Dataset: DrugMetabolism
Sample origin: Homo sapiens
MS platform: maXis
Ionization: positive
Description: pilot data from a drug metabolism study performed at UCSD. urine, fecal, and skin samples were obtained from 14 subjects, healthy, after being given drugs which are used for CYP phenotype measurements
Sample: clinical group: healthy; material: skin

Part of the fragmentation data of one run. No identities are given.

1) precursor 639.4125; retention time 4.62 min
strong (>30%): 89.056 133.084 155.098 177.112 199.125 221.138 243.152
medium (5-30%): 85.097 87.041 121.061 146.092 165.090 247.205 265.165 291.233 636.372 636.901 637.399

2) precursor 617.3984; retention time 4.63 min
strong (>30%): 89.057 133.084 155.097 177.112 199.124 221.139 291.232
medium (5-30%): 87.041 121.063 124.078 165.089 209.117 243.152 247.206 265.164 614.360 614.887 615.389

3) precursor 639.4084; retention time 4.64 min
strong (>30%): 89.056 133.084 177.111 199.125 221.138 291.232
medium (5-30%): 87.040 102.065 121.063 124.078 155.098 165.090 243.151 247.205 265.164 636.374 636.898 637.403

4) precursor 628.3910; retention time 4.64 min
strong (>30%): 89.056 133.083 144.074 166.090 177.111 188.102 210.116 232.131 291.233
medium (5-30%): 221.138 247.206 254.142 276.157 355.229 407.205 451.231 495.257 628.390

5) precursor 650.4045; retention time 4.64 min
strong (>30%): 89.056 133.084 166.089 177.112 188.102 210.115 232.130 247.206 291.232 451.232
medium (5-30%): 144.075 221.137 254.143 276.158 311.204 333.217 355.230 587.330

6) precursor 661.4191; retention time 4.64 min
strong (>30%): 89.055 133.083 177.110 221.137 291.232 658.388 658.908 659.417
medium (5-30%): 121.062 124.079 146.093 155.098 165.089 199.125 243.152 247.205 265.166 365.135

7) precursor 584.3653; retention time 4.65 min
strong (>30%): 89.056 133.084 177.112
medium (5-30%): 85.097 144.076 165.089 166.090 188.102 210.117 221.139 232.130 247.206 254.142 291.231 311.202 407.202 451.229 584.365

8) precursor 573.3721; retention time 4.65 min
strong (>30%): 89.056 133.084 155.098 177.112 221.139 291.233
medium (5-30%): 85.097 102.064 121.062 124.078 146.093 165.090 199.125 243.151 247.205 570.335 570.836 570.856

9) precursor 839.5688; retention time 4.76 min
strong (>30%): 839.570
weak (<5%): 133.083 177.110 835.615 836.630 837.552

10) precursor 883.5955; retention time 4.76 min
strong (>30%): 883.596
weak (<5%): 133.082 879.637 880.642 881.575

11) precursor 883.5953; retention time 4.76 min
strong (>30%): 883.596
weak (<5%): 879.642 880.644 881.583

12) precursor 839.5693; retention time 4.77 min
strong (>30%): 839.569
weak (<5%): 133.085 835.618 836.621 837.558

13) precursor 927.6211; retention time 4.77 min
strong (>30%): 927.621
weak (<5%): 923.665 924.668 925.603

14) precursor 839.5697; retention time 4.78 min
strong (>30%): 839.569
weak (<5%): 835.617 836.620 837.550

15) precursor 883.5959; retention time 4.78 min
strong (>30%): 883.595
weak (<5%): 879.646 880.641 881.577

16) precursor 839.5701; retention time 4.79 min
strong (>30%): 839.569
weak (<5%): 835.614 836.616

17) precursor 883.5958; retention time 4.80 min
strong (>30%): 883.596
weak (<5%): 879.645 880.647

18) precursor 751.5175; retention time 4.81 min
strong (>30%): 751.517
weak (<5%): 748.569

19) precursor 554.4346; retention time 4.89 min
strong (>30%): 89.056 133.084 177.111 371.229 554.436
medium (5-30%): 85.098 99.113 113.130 127.145 134.087 183.211 221.138 227.236 271.263 283.178 315.291 327.202 372.233

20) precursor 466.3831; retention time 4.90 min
strong (>30%): 89.056 133.084 177.111 283.176 466.383
medium (5-30%): 85.097 99.114 113.130 127.146 134.088 178.114 183.211 195.123 221.138 239.149 271.263 284.178 315.289

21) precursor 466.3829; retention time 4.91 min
strong (>30%): 89.056 133.084 177.111 283.176 466.384
medium (5-30%): 85.097 99.114 113.130 127.146 134.087 178.114 183.210 195.122 221.139 239.148 271.264 284.179 315.291

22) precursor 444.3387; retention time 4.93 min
strong (>30%): 444.339
medium (5-30%): 389.171
weak (<5%): 179.067 259.035 315.098 333.108

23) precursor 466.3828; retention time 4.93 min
strong (>30%): 89.056 133.084 177.111 283.176 466.382
medium (5-30%): 85.098 99.114 113.129 127.146 134.087 178.115 183.211 221.140 227.238 239.149 271.263 284.180 315.290

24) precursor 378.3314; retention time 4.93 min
strong (>30%): 89.056 133.084 195.122
medium (5-30%): 85.098 99.113 107.067 113.130 151.095 177.111 196.125 378.330
weak (<5%): 90.061 111.113 114.134 127.146 134.086 183.209 271.266

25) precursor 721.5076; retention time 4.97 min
strong (>30%): 721.507
weak (<5%): 718.551 719.484

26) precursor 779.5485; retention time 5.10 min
strong (>30%): 779.547
medium (5-30%): 775.514
weak (<5%): 134.090 179.108 291.228 321.231 355.282 401.295 405.778 445.228 451.244 775.452 776.452 776.515 776.593 777.336 777.408 777.522

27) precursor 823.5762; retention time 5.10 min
strong (>30%): 823.575
medium (5-30%): 819.545 821.550
weak (<5%): 133.087 149.134 265.130 337.104 365.139 370.298 393.296 399.315 479.338 646.152 819.435 819.626 820.541 820.634 822.008

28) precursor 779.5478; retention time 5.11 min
strong (>30%): 779.548
medium (5-30%): 775.520 776.521 777.531
weak (<5%): 149.053 183.098 337.102 355.283 356.285 369.291 403.242 451.292 463.367 775.444 776.464 776.627 777.206 777.985

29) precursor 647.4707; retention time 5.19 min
strong (>30%): 647.470
medium (5-30%): 337.105 644.448 645.443
weak (<5%): 133.082 195.096 199.096 221.142 311.003 338.108 338.135 351.206 435.324 445.298 643.450 644.526 645.561 645.906

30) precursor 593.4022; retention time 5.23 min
strong (>30%): 411.363 593.403
medium (5-30%): 393.352 412.366 413.371 429.376 590.430 591.390 591.422
weak (<5%): 157.103 199.155 211.146 277.214 394.356 397.347 415.366 430.375 431.383

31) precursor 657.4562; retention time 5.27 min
strong (>30%): 657.452
medium (5-30%): 654.416 655.448
weak (<5%): 89.057 95.082 177.110 215.164 234.123 295.118 375.289 409.264 433.295 450.259 451.362 495.249 637.470 653.450 653.915

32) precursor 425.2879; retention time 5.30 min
strong (>30%): 425.289
weak (<5%): 159.118 180.990 191.111 243.178 271.242 287.198 293.116 340.268 381.317 407.346 411.354 423.363

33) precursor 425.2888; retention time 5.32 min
strong (>30%): 425.287
weak (<5%): 95.086 159.116 173.095 180.988 189.159 199.007 217.197 237.057 282.291 311.122 315.230 326.274 341.252 381.315 407.368 409.333 411.357

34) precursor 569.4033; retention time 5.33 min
strong (>30%): 569.402
medium (5-30%): 117.090 567.381
weak (<5%): 99.077 115.072 133.087 175.132 185.117 186.124 215.159 244.166 253.200 448.301 506.351 552.422 564.389 566.407 567.320

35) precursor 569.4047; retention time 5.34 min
strong (>30%): 569.402
medium (5-30%): 115.072 567.318 567.420
weak (<5%): 117.088 143.031 185.112 186.122 203.177 215.148 233.178 245.098 272.183 367.751 412.320 489.361 549.449 566.388

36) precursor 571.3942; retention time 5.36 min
strong (>30%): 569.404
medium (5-30%): 185.116
weak (<5%): 81.028 115.075 146.081 156.094 157.124 171.099 214.136 222.139 245.094 272.188 273.188 311.179 485.318 503.306 568.310 568.407

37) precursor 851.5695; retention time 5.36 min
strong (>30%): 851.563
medium (5-30%): 847.568 848.569 849.588 849.998
weak (<5%): 133.067 232.140 309.240 365.145 515.367 582.282 618.443 761.466 819.785 831.606 848.319 849.011 849.494

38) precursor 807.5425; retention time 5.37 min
strong (>30%): 807.544
medium (5-30%): 803.553 804.555 805.565
weak (<5%): 133.084 229.172 291.218 337.103 365.140 427.313 465.319 481.259 617.302 803.969 804.479 804.946 805.009 806.000

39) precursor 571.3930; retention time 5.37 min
strong (>30%): 569.404
medium (5-30%): 175.132 185.112 186.121 311.182 387.231 557.460 568.396 569.322
weak (<5%): 81.027 99.077 109.097 115.074 125.096 181.049 302.163 305.178 413.383

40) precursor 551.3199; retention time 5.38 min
strong (>30%): 551.319
weak (<5%): 177.116 211.136 221.148 261.110 283.265 439.374 449.245 450.254 475.387 477.241 478.241 479.266 548.328 548.398 549.260 549.306 549.372

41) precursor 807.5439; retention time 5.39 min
strong (>30%): 805.554 807.547
medium (5-30%): 365.134 495.348 803.545 804.551 805.470 805.954
weak (<5%): 133.084 237.141 335.178 337.105 453.330 475.237 547.341 687.733 803.951 804.965

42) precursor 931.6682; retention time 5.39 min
strong (>30%): 931.665
medium (5-30%): 157.121 617.301 927.634 929.641
weak (<5%): 143.106 399.304 447.004 507.116 515.284 551.317 589.402 927.560 927.714 928.061 928.579 928.651 929.553

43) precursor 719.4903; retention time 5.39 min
strong (>30%): 719.491
medium (5-30%): 716.494 717.510
weak (<5%): 151.119 299.277 376.994 385.321 387.238 393.208 398.221 438.295 467.824 705.560 715.488 715.906 716.441 716.978 717.419

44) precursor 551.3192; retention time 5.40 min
strong (>30%): 551.320
medium (5-30%): 549.302 549.366
weak (<5%): 133.083 149.057 221.237 251.232 261.113 283.257 284.265 449.264 451.267 477.243 493.237 495.253 496.265 548.409 548.621

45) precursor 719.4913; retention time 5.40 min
strong (>30%): 719.490
medium (5-30%): 716.494 717.513
weak (<5%): 81.031 167.135 189.015 283.261 284.270 309.194 365.139 424.273 575.406 715.499 715.539 716.410 716.558 717.427 717.946

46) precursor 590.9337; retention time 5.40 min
strong (>30%): 108.085 115.073 117.089 166.126 175.132 233.175 411.364 429.371 587.432 588.414 589.402
medium (5-30%): 157.120 204.151 234.177 279.227 291.219 412.366 587.400

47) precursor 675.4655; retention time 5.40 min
strong (>30%): 675.464
medium (5-30%): 365.138 672.465 673.480
weak (<5%): 135.113 217.109 283.266 285.269 337.108 346.216 366.136 429.753 529.355 659.436 671.482 672.949 673.373 673.916

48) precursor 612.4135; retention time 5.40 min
strong (>30%): 612.414
medium (5-30%): 283.264 411.365 412.363 609.341 609.420 609.470 610.332 610.465
weak (<5%): 135.116 186.125 215.144 217.196 284.272 429.369 493.359 609.850 609.911

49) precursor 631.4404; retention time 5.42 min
strong (>30%): 631.440
medium (5-30%): 629.453
weak (<5%): 117.091 123.053 135.077 207.103 228.175 229.184 233.171 319.302 330.209 335.218 375.211 432.202 501.333 627.372 628.443 629.923

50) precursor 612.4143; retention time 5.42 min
strong (>30%): 283.263 612.413
medium (5-30%): 284.266 411.360 609.327 609.423 610.469
weak (<5%): 89.056 95.083 175.129 181.083 186.127 225.185 295.228 317.169 610.323 610.360 610.411

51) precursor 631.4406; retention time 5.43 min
strong (>30%): 631.439
medium (5-30%): 629.442
weak (<5%): 135.113 137.067 147.116 155.104 178.116 219.173 233.078 254.142 317.206 319.216 335.222 336.225 418.795 447.293 461.364 628.439

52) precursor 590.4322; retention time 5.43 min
strong (>30%): 587.413 588.417
medium (5-30%): 108.083 117.089 137.105 175.134 204.153 233.175
weak (<5%): 87.043 101.093 115.073 157.120 166.127 195.147 262.198 291.218 411.366 429.372

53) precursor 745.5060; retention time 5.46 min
strong (>30%): 745.505
weak (<5%): 133.086 183.098 309.279 310.281 321.200 321.253 365.145 375.211 421.350 429.288 485.345 725.517 741.533 742.514 743.453 743.529 743.902

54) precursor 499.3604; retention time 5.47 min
strong (>30%): 499.362
medium (5-30%): 497.279 497.360
weak (<5%): 235.165 245.138 307.231 313.275 441.211 461.344 465.341 479.352 479.394 480.348 483.359 484.381 484.412 496.341 497.198

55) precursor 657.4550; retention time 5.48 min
strong (>30%): 657.455
weak (<5%): 309.280 654.446 654.479 654.522 655.434 655.470 655.926

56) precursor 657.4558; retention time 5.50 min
strong (>30%): 657.456
medium (5-30%): 655.453
weak (<5%): 89.060 118.038 134.109 161.137 177.121 205.118 290.217 291.192 309.281 336.264 377.162 653.929 654.420 654.506 655.349 655.494

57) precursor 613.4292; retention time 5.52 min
strong (>30%): 613.427
medium (5-30%): 611.398
weak (<5%): 117.087 121.099 137.104 161.137 177.111 262.224 263.202 299.259 311.284 592.347 609.900 610.331 610.411 610.459 610.497 611.879

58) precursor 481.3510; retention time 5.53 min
strong (>30%): 481.351
weak (<5%): 121.096 189.116 464.366 478.337 478.366 479.352

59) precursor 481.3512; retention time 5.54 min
strong (>30%): 481.352
weak (<5%): 173.112 464.374 465.373 478.333 478.365 479.338 479.366

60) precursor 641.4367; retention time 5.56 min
strong (>30%): 641.437
medium (5-30%): 639.460
weak (<5%): 117.089 133.086 175.128 215.144 277.103 305.158 337.108 389.261 439.350 621.436 622.496 625.476 630.945 638.425 638.531 639.349

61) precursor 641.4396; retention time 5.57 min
strong (>30%): 641.439
medium (5-30%): 638.444 639.405 639.452
weak (<5%): 149.057 175.134 177.109 186.124 207.102 215.135 305.152 331.236 505.333 622.572 636.485 638.484 638.516 639.578

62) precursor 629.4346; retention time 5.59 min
strong (>30%): 81.025 115.073 157.103 175.130 185.117 186.124 214.136 215.143 273.187 626.408 627.445 629.443
medium (5-30%): 173.117 243.166 291.218 445.274 503.319 622.424

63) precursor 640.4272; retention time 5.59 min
strong (>30%): 640.426
medium (5-30%): 89.056 305.159 495.310 603.486 623.442 637.437 637.514 638.336 638.368 638.437 638.502
weak (<5%): 339.251 564.362 620.405 622.607 623.478 637.330

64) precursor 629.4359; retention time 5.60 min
strong (>30%): 81.028 115.073 117.088 156.094 175.131 185.116 186.123 214.138 215.147 273.185 445.273 626.408 627.435
medium (5-30%): 233.178 243.156 272.177 311.185 626.912

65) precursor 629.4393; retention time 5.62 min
strong (>30%): 81.025 115.072 185.117 186.121 215.144 439.359 626.416 626.913 627.425 629.447
medium (5-30%): 117.088 157.100 175.132 214.136 273.200 396.327 445.273 563.382

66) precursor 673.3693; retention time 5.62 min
strong (>30%): 670.453 670.959 671.465 673.369
medium (5-30%): 155.099 163.143 407.201 617.305 669.485
weak (<5%): 283.184 317.900 335.203 353.254 399.304 408.210 522.316 601.314 655.452

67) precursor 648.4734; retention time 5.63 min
strong (>30%): 117.089 175.132 233.173 337.106
medium (5-30%): 99.077 108.084 115.072 137.104 166.126 262.197 278.991 291.218 409.125 577.316 645.448 645.490 646.438 646.495

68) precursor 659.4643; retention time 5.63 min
strong (>30%): 117.091 157.103 175.131 186.123 657.489
medium (5-30%): 81.027 99.078 108.084 244.169 267.183 273.184 291.218 305.154 389.253 447.293 509.275 563.372 656.483

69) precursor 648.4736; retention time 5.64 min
strong (>30%): 108.083 117.088 175.132 204.153 233.174 337.106
medium (5-30%): 87.040 99.077 101.092 137.105 166.127 176.136 195.149 278.992 291.216 338.108 645.484 646.461

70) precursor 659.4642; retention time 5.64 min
strong (>30%): 117.089 175.134 186.125 215.148 657.488
medium (5-30%): 81.028 157.102 176.135 233.176 244.167 273.185 291.217 389.253 487.323 505.330 621.411 656.476 656.940

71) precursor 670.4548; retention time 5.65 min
strong (>30%): 670.454
medium (5-30%): 667.463 667.502 667.781 668.122 668.523
weak (<5%): 117.084 157.100 211.140 243.126 270.715 379.262 389.240 408.209 563.383 617.311 667.374 668.461

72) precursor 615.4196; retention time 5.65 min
strong (>30%): 613.461 615.418
medium (5-30%): 81.027 87.042 99.075 117.086 129.013 173.121 200.117 203.128 233.190 281.242 333.235 597.497 611.452 612.403 612.475 612.920

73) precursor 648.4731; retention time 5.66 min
strong (>30%): 108.083 117.088 137.106 166.127 175.132 204.153 233.176 337.105
medium (5-30%): 87.040 99.077 115.075 146.111 157.120 195.153 262.197 291.219 425.316 645.478

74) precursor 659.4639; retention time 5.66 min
strong (>30%): 117.089 157.102 175.131 186.124 215.146 233.174 244.167 563.381 657.488
medium (5-30%): 273.184 302.209 313.200 331.231 389.250 429.287 447.294 505.326 622.424
